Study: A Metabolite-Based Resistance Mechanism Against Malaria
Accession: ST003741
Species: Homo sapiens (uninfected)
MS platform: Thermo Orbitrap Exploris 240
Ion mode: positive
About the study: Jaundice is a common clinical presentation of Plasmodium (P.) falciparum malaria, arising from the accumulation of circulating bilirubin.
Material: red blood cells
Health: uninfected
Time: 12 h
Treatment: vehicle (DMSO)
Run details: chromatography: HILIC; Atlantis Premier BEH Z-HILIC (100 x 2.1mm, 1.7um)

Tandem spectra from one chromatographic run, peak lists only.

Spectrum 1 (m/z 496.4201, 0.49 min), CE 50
Vs (>60%): m/z 89.0600 / 111.2727 / 112.7189 / 292.4631
S (25-60%): m/z 66.2978 / 226.6081

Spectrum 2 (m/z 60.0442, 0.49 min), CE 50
Vs (>60%): m/z 60.0443
S (25-60%): m/z 43.0178
W (<5%): m/z 42.0338

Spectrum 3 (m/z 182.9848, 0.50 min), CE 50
Vs (>60%): m/z 113.9638
S (25-60%): m/z 97.9696

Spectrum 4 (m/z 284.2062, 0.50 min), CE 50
Vs (>60%): m/z 89.0594 / 117.1176 / 192.9300 / 194.9969 / 235.1649

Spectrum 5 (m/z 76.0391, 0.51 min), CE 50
Vs (>60%): m/z 76.0394
S (25-60%): m/z 73.5107

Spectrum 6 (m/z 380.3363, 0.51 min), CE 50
Vs (>60%): m/z 51.0568 / 94.3782 / 110.2439 / 171.5995

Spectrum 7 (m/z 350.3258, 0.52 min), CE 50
Vs (>60%): m/z 50.1695 / 81.2464 / 131.8299

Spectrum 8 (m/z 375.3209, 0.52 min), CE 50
Vs (>60%): m/z 86.1157 / 204.7765 / 322.1668 / 347.1733

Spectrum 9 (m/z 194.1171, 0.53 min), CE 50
Vs (>60%): m/z 135.0437 / 194.1177
S (25-60%): m/z 58.0652
M (5-25%): m/z 64.0723 / 107.0495

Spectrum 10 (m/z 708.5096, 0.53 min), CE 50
Vs (>60%): m/z 327.0777 / 383.1385 / 439.2047 / 495.2667 / 551.3266
S (25-60%): m/z 607.3907
M (5-25%): m/z 110.0643 / 117.1386 / 251.0469

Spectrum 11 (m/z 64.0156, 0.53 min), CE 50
Vs (>60%): m/z 51.4314

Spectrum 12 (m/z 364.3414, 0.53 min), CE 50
Vs (>60%): m/z 107.2669 / 111.4795 / 134.2751 / 214.6414

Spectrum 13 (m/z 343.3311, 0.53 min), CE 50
Vs (>60%): m/z 51.3851 / 53.0937 / 82.7252 / 247.8987

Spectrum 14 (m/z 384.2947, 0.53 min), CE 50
Vs (>60%): m/z 51.4793 / 59.0491 / 60.4195 / 75.7155 / 76.5130 / 89.8038 / 110.4999 / 137.6913 / 138.9371 / 223.4621

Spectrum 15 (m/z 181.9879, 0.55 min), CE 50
Vs (>60%): m/z 57.5242 / 64.1917 / 74.2690 / 88.5606 / 105.1648 / 117.2449

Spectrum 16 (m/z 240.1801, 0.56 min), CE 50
Vs (>60%): m/z 71.1543 / 84.6088 / 86.1693 / 87.7416 / 106.8496

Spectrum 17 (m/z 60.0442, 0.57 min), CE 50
Vs (>60%): m/z 60.0443
S (25-60%): m/z 43.0178
W (<5%): m/z 42.0337

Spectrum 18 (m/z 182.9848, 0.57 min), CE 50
Vs (>60%): m/z 50.3393 / 59.5128 / 67.7037 / 113.9634 / 119.7587 / 137.1504

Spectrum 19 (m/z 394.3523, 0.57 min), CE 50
Vs (>60%): m/z 323.2542
S (25-60%): m/z 54.0323 / 56.9953 / 126.9263 / 345.9905

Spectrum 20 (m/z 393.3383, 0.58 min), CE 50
Vs (>60%): m/z 322.2527
M (5-25%): m/z 94.9522 / 195.9639 / 247.8763 / 251.1670 / 302.9188 / 372.1935

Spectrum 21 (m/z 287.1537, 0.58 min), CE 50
Vs (>60%): m/z 177.0675 / 180.0814
S (25-60%): m/z 81.0696 / 97.0050
M (5-25%): m/z 68.9186 / 231.1708

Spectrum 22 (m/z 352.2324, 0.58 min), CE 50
Vs (>60%): m/z 65.0798 / 92.1211 / 95.0854 / 259.0197

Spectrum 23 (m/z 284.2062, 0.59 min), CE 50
Vs (>60%): m/z 51.9805 / 67.3503 / 110.9778 / 130.3528 / 201.4700

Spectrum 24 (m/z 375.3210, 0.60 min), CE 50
Vs (>60%): m/z 54.6925 / 62.8119 / 95.2206 / 347.0009

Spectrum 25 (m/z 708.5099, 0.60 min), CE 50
Vs (>60%): m/z 327.0778 / 439.2023 / 495.2661 / 551.3294
S (25-60%): m/z 383.1394 / 607.3904
M (5-25%): m/z 109.0042 / 117.9036 / 218.0420 / 251.0455 / 287.0762

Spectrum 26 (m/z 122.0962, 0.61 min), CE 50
Vs (>60%): m/z 122.0963
M (5-25%): m/z 49.6297

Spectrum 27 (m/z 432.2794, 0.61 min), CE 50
Vs (>60%): m/z 63.9570 / 82.1012 / 89.0598 / 94.9477 / 107.0234

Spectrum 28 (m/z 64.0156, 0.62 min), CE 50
Vs (>60%): m/z 51.8541

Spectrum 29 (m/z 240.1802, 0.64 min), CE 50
Vs (>60%): m/z 61.0694 / 76.6633 / 77.3047 / 169.8695 / 183.9594

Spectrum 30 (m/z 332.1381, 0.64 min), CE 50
Vs (>60%): m/z 91.0541
S (25-60%): m/z 58.0650
M (5-25%): m/z 240.2685

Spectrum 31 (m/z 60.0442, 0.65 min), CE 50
Vs (>60%): m/z 60.0443
S (25-60%): m/z 43.0178
W (<5%): m/z 42.0338

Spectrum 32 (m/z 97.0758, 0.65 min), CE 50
Vs (>60%): m/z 97.0759
M (5-25%): m/z 69.0446

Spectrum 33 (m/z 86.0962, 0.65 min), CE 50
Vs (>60%): m/z 86.0965
S (25-60%): m/z 43.1359

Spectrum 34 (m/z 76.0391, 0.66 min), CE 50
Vs (>60%): m/z 76.0396
S (25-60%): m/z 51.9057

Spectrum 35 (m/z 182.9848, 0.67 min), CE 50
Vs (>60%): m/z 113.9640
S (25-60%): m/z 76.6937 / 90.9786 / 90.9871

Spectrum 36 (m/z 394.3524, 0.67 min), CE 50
Vs (>60%): m/z 323.2585 / 394.3471
S (25-60%): m/z 125.9353 / 134.0966 / 139.8751 / 167.0271 / 167.9715 / 195.8609 / 235.9596 / 247.2854

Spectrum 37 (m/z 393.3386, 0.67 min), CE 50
Vs (>60%): m/z 322.2523
M (5-25%): m/z 52.9076 / 250.1592 / 251.1656

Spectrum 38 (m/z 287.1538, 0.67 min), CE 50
Vs (>60%): m/z 177.0677 / 180.0801
S (25-60%): m/z 97.0052 / 181.0884
M (5-25%): m/z 81.0699 / 102.0058 / 254.9848 / 278.7114

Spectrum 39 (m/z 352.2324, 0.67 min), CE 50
Vs (>60%): m/z 50.7525 / 52.1517 / 117.0917 / 193.3982 / 283.5654

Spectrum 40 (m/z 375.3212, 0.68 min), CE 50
Vs (>60%): m/z 51.1444 / 52.7626 / 78.4642 / 86.8190 / 103.7557 / 106.5937 / 212.4902 / 261.7333

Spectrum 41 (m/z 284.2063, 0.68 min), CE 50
Vs (>60%): m/z 58.6515 / 59.5975 / 79.1079 / 91.7769 / 93.9811 / 120.8152 / 148.7684

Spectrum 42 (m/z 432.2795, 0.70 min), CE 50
Vs (>60%): m/z 89.7928 / 95.1199 / 99.3072 / 119.0782

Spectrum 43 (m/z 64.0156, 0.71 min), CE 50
Vs (>60%): m/z 45.2089 / 52.9382

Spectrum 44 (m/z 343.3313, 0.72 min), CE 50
Vs (>60%): m/z 93.8739 / 99.6150 / 137.7497 / 185.7222 / 257.1996

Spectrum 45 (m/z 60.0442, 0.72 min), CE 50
Vs (>60%): m/z 60.0443
S (25-60%): m/z 43.0178
W (<5%): m/z 42.0338

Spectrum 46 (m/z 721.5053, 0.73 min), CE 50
Vs (>60%): m/z 191.1487 / 306.7545 / 440.9287 / 721.5132

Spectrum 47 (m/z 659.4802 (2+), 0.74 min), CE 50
Vs (>60%): m/z 136.9624 / 217.2510 / 236.3606 / 244.5500 / 319.9573 / 622.2827 / 654.3658 / 1169.3042

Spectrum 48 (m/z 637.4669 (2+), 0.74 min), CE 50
Vs (>60%): m/z 133.0862 / 142.9392 / 226.0714 / 342.6534 / 518.8710 / 564.4854

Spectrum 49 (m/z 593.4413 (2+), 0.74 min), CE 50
Vs (>60%): m/z 133.0863 / 133.3497 / 236.4756 / 401.1434 / 435.9485

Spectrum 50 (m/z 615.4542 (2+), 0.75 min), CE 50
Vs (>60%): m/z 268.9028 / 661.5364

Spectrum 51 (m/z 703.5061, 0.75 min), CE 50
Vs (>60%): m/z 89.0597
S (25-60%): m/z 90.7585 / 102.6403 / 185.7261 / 225.0420 / 351.7624

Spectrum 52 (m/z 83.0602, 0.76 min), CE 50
Vs (>60%): m/z 42.0338
M (5-25%): m/z 83.0602

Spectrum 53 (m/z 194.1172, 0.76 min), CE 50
Vs (>60%): m/z 135.0442
S (25-60%): m/z 58.0652 / 194.1181
M (5-25%): m/z 75.1009 / 107.0492

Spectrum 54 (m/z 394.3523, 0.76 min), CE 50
Vs (>60%): m/z 57.0698 / 89.0596 / 394.3495
S (25-60%): m/z 153.8358

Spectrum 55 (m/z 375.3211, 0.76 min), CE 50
Vs (>60%): m/z 255.1134
S (25-60%): m/z 67.9768 / 70.0144 / 109.0437 / 313.1174

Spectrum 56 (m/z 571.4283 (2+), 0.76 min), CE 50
Vs (>60%): m/z 160.0069 / 160.1703 / 292.9422 / 423.5595 / 463.6994 / 766.0125 / 840.0639

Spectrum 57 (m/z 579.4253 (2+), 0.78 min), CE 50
Vs (>60%): m/z 419.6509 / 641.6556

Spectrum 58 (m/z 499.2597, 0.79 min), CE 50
Vs (>60%): m/z 59.0603
M (5-25%): m/z 100.6904 / 228.4249 / 301.6108 / 406.8789

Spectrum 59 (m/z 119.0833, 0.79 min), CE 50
Vs (>60%): m/z 119.0854
M (5-25%): m/z 91.0540 / 117.0696
W (<5%): m/z 41.0384

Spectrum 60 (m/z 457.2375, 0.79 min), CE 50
Vs (>60%): m/z 119.0857
S (25-60%): m/z 88.9973 / 93.7990 / 393.0695

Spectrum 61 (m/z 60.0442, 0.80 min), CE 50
Vs (>60%): m/z 60.0443
S (25-60%): m/z 43.0178
W (<5%): m/z 42.0337

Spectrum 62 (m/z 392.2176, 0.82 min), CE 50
Vs (>60%): m/z 58.0043 / 59.9019 / 70.7310 / 110.5820 / 131.8015 / 255.1147

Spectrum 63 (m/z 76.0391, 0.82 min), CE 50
Vs (>60%): m/z 76.0391
S (25-60%): m/z 41.2176

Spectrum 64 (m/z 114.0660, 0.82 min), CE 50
Vs (>60%): m/z 44.0494 / 114.0666
M (5-25%): m/z 68.0496 / 86.0712

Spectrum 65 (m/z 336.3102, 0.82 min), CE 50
Vs (>60%): m/z 59.2622 / 69.3661 / 91.8456 / 94.1399 / 96.2640 / 131.6956 / 169.9556 / 183.5749 / 199.6314 / 221.9860 / 224.5217 / 287.3878

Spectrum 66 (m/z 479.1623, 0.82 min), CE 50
Vs (>60%): m/z 465.1890
S (25-60%): m/z 284.1148 / 297.1230
M (5-25%): m/z 51.0743 / 319.1299 / 346.1544 / 390.1461 / 391.1521 / 406.1783

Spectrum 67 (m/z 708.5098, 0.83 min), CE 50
Vs (>60%): m/z 327.0777 / 495.2654 / 551.3262
S (25-60%): m/z 383.1406 / 439.2053 / 607.3906
M (5-25%): m/z 295.1197 / 344.0418 / 692.0765

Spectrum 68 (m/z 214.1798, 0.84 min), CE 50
Vs (>60%): m/z 214.2531 / 1684.7367

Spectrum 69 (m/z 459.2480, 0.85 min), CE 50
Vs (>60%): m/z 119.0855
M (5-25%): m/z 58.8948 / 77.8853 / 435.8089

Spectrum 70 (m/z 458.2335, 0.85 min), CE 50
Vs (>60%): m/z 119.0855
M (5-25%): m/z 52.7093 / 58.8721 / 76.7896 / 83.3293 / 85.6671 / 322.5890

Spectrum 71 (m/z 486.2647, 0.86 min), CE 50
Vs (>60%): m/z 119.0854
M (5-25%): m/z 107.0859 / 195.9113
W (<5%): m/z 259.0905 / 452.2201

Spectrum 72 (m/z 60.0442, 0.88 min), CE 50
Vs (>60%): m/z 60.0443
S (25-60%): m/z 43.0178
W (<5%): m/z 42.0337

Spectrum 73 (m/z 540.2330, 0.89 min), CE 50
Vs (>60%): m/z 71.0370 / 84.0876 / 89.0599 / 95.0733 / 180.0600 / 449.0013 / 492.7320

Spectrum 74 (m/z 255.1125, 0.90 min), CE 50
Vs (>60%): m/z 227.1180 / 240.0890 / 255.1135
S (25-60%): m/z 57.0308 / 62.9846 / 182.0977 / 199.1249 / 211.0859

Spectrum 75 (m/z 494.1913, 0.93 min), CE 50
Vs (>60%): m/z 162.0554 / 166.0502 / 273.1237 / 287.1367 / 344.3165
S (25-60%): m/z 70.0651 / 156.1100

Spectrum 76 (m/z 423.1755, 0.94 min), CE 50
Vs (>60%): m/z 53.5984 / 85.0281 / 168.6849
S (25-60%): m/z 61.6661 / 119.7974

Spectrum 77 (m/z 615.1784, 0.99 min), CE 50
Vs (>60%): m/z 497.1534 / 615.1777
S (25-60%): m/z 496.1480 / 556.1621
M (5-25%): m/z 191.8681 / 309.1750 / 328.8827 / 380.0829

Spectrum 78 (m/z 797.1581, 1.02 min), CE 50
Vs (>60%): m/z 436.0547 / 462.4709 / 462.6902 / 475.8182 / 475.9043 / 482.3256 / 542.9818 / 624.8902 / 634.3585 / 638.2781 / 641.2571 / 668.3489

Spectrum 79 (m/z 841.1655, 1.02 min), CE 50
Vs (>60%): m/z 591.6572 / 777.3853

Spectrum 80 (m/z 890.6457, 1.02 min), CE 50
Vs (>60%): m/z 429.4916 / 518.0187 / 834.6003

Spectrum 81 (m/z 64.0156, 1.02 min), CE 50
Vs (>60%): m/z 43.2774 / 44.0027 / 53.4239 / 61.1322

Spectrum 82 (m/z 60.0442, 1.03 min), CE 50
Vs (>60%): m/z 60.0443
S (25-60%): m/z 43.0178
W (<5%): m/z 42.0337

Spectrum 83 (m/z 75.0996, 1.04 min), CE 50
Vs (>60%): m/z 75.0997
M (5-25%): m/z 40.1889 / 40.7235 / 52.0005

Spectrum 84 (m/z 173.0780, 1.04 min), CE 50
Vs (>60%): m/z 56.0236 / 89.9264 / 121.9879 / 173.0767

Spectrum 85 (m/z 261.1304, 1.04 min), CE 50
Vs (>60%): m/z 261.1323
M (5-25%): m/z 58.0648 / 86.0322 / 98.8848 / 99.8537 / 130.0655 / 158.0596 / 172.9891

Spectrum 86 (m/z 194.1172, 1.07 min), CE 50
Vs (>60%): m/z 135.0440
S (25-60%): m/z 58.0652 / 194.1163
M (5-25%): m/z 107.0496

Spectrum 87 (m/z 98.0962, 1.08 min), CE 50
Vs (>60%): m/z 57.0698

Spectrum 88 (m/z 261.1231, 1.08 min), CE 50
Vs (>60%): m/z 261.1237
S (25-60%): m/z 103.1955 / 158.0600 / 180.3083 / 192.1094
M (5-25%): m/z 55.4568 / 74.5809

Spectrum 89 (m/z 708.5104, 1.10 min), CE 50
Vs (>60%): m/z 327.0772 / 495.2674 / 551.3275
S (25-60%): m/z 383.1410 / 439.2023 / 607.3932
M (5-25%): m/z 308.9880 / 420.9951 / 529.1640 / 633.2499

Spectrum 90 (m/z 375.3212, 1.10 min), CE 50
Vs (>60%): m/z 107.8801 / 166.5279 / 296.0524

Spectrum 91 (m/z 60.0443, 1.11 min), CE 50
Vs (>60%): m/z 60.0443
S (25-60%): m/z 43.0178
W (<5%): m/z 42.0337
